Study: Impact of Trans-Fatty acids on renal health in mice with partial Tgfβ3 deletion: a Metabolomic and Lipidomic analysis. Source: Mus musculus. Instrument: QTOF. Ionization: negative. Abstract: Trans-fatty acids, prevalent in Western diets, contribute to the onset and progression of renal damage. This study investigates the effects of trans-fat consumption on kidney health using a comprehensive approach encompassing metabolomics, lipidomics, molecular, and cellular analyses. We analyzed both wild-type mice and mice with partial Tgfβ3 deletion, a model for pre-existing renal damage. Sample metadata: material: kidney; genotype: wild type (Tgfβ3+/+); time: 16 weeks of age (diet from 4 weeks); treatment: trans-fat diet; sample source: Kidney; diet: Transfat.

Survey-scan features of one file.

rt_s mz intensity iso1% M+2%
858 934.452 2.7e3 62 57
858 949.154 1.5e3 - -
858 180.918 1.2e3 - -
859 933.447 1.9e3 - -
859 239.904 1.3e3 - -
859 944.560 1.0e3 - -
860 963.138 2.3e3 - -
861 858.562 2.1e3 - -
861 99.945 1.6e3 - -
863 93.035 1.4e3 - -
865 951.504 1.0e3 - -
866 925.494 2.4e3 - -
866 788.621 1.4e3 57 -
867 886.452 3.4e3 54 44
867 672.497 1.9e3 - -
867 795.545 1.3e3 - -
868 885.446 2.6e3 - -
868 861.580 2.2e3 - -
868 928.490 1.9e3 - -
868 953.441 1.6e3 - -
868 994.480 1.4e3 - -
868 993.484 1.1e3 - -
868 895.945 1.0e3 - -
869 980.444 1.7e3 - -
869 876.500 1.6e3 59 75
869 769.542 1.5e3 - -
869 941.478 1.5e3 61 -
870 914.533 2.9e3 - -
870 292.983 2.8e3 - -
870 968.484 1.5e3 91 -
870 864.448 1.4e3 55 -
870 983.534 1.2e3 - -
870 962.467 1.2e3 - -
870 782.569 1.1e3 - -
871 992.480 1.8e3 - -
871 954.441 1.4e3 - -
872 392.976 1.8e3 - -
872 941.524 1.5e3 56 -
873 926.493 3.2e3 76 -
873 895.472 2.7e3 51 -
873 894.479 2.6e3 - -
873 862.498 1.9e3 - -
873 951.459 1.6e3 - -
873 912.516 1.6e3 - -
873 1037.477 1.1e3 - -
874 977.435 2.7e3 - -
874 915.537 1.7e3 - -
874 976.503 1.6e3 - -
874 898.496 1.5e3 - -
874 923.497 1.4e3 - -
874 1023.437 1.3e3 83 -
875 913.459 2.5e3 87 49
875 908.447 1.6e3 - -
875 1046.427 1.6e3 60 -
875 1027.383 1.1e3 - -
875 481.973 1.1e3 - -
876 979.444 2.0e3 - -
876 303.233 1.3e3 - -
876 952.468 1.1e3 - -
876 1045.422 1.0e3 - -
879 1005.522 1.8e3 72 -
880 991.037 2.2e3 141 -
881 893.550 1.1e3 - -
881 150.009 1.1e3 - -
882 815.505 3.4e3 - -
882 846.437 2.0e3 - -
882 964.548 1.7e3 - -
882 793.555 1.1e3 - -
883 830.503 2.6e3 - -
884 814.501 3.3e3 - -
884 891.438 1.9e3 - -
885 892.444 2.3e3 58 -
886 998.505 1.8e3 64 67
886 977.517 1.3e3 - -
886 831.506 1.3e3 - -
886 151.923 1.2e3 - -
887 847.441 1.7e3 45 -
887 975.505 1.4e3 - -
887 1042.486 1.2e3 - -
888 988.545 1.3e3 58 -
888 160.842 1.0e3 - -
889 929.529 1.2e3 - -
889 898.564 1.1e3 - -
890 1045.935 1.8e3 - -
890 129.936 1.0e3 - -
891 1029.519 1.6e3 74 -
892 207.974 1.1e3 - -
893 791.518 3.3e3 - -
893 1030.474 2.4e3 55 -
893 869.444 1.5e3 - -
893 1015.519 1.4e3 - -
893 796.526 1.2e3 - -
893 1120.441 1.0e3 101 -
894 1021.519 2.0e3 75 -
894 1052.456 1.7e3 - -
894 936.433 1.2e3 - -
895 1053.462 2.0e3 57 -
895 155.988 1.0e3 - -
896 858.490 1.6e3 57 -
897 867.436 2.6e3 - -
897 840.580 1.9e3 - -
897 1016.500 1.9e3 65 -
897 870.445 1.5e3 - -
897 126.936 1.2e3 - -
897 988.478 1.2e3 87 -
897 281.985 1.0e3 - -
898 816.574 1.9e3 50 -
898 373.046 1.3e3 - -
899 152.979 1.1e3 - -
901 889.558 1.9e3 - -
901 1052.476 1.1e3 - -
902 972.553 1.9e3 56 -
902 1019.497 1.1e3 - -
902 966.535 1.0e3 - -
903 150.962 1.3e3 - -
903 777.607 1.0e3 - -
904 700.524 2.3e3 37 -
904 796.541 1.1e3 - -
905 1050.502 1.5e3 60 -
905 1014.533 1.3e3 - -
905 151.923 1.2e3 - -
906 952.506 2.6e3 - -
906 940.549 2.5e3 66 -
906 984.491 1.9e3 - -
906 255.010 1.5e3 - -
907 923.630 2.7e3 61 -
908 1013.528 2.2e3 - -
908 1018.494 1.9e3 - -
908 1009.543 1.1e3 - -
908 386.982 1.1e3 - -
908 952.112 1.0e3 - -
909 821.559 1.5e3 64 -
909 934.526 1.4e3 - -
909 281.950 1.2e3 - -
909 592.052 1.1e3 - -
910 967.536 1.5e3 - -
911 794.549 1.8e3 - -
911 144.943 1.1e3 - -
912 829.095 2.6e3 - -
912 165.939 2.6e3 - -
912 494.969 1.4e3 - -
913 920.464 1.7e3 - -
913 375.952 1.4e3 - -
914 1140.761 1.3e3 - -
914 256.935 1.2e3 - -
914 123.005 1.1e3 - -
915 610.542 2.4e3 39 -
915 912.565 1.2e3 - -
915 770.383 1.1e3 - -
915 1002.512 1.0e3 - -
916 430.008 1.2e3 - -
916 320.886 1.1e3 - -
916 1027.540 1.1e3 - -
917 966.105 2.3e3 - -
918 908.503 2.5e3 - -
918 329.029 1.3e3 - -
918 328.957 1.3e3 - -
918 709.465 1.1e3 - -
918 903.480 1.1e3 - -
918 1020.494 1.0e3 - -
919 1004.045 1.7e3 108 -
919 842.526 1.4e3 - -
919 180.899 1.3e3 - -
921 917.452 3.4e3 - -
922 235.925 2.5e3 - -
922 986.456 1.6e3 61 -
922 965.134 1.1e3 - -
922 1022.168 1.1e3 - -
922 1038.146 1.0e3 - -
922 108.989 1.0e3 - -
923 180.918 1.1e3 - -
924 166.994 1.2e3 - -
925 921.473 1.0e3 - -
926 935.465 2.1e3 - -
926 674.512 1.9e3 - -
926 114.949 1.2e3 - -
927 896.464 1.6e3 - -
927 158.980 1.5e3 - -
927 1004.456 1.0e3 - -
929 936.468 2.5e3 55 51
929 884.505 1.7e3 - -
929 953.514 1.5e3 - -
929 131.897 1.1e3 - -
930 893.453 3.0e3 - -
930 962.450 1.6e3 - -
930 987.481 1.2e3 - -
930 189.932 1.1e3 - -
930 474.192 1.1e3 - -
931 955.547 1.5e3 63 -
931 1008.530 1.2e3 - -
932 956.457 2.1e3 - -
932 946.576 1.4e3 - -
932 373.045 1.2e3 - -
932 142.897 1.2e3 - -
932 131.951 1.1e3 - -
932 879.497 1.1e3 - -
933 240.061 2.1e3 - -
933 241.058 1.4e3 - -
933 892.470 1.1e3 - -
933 986.470 1.1e3 - -
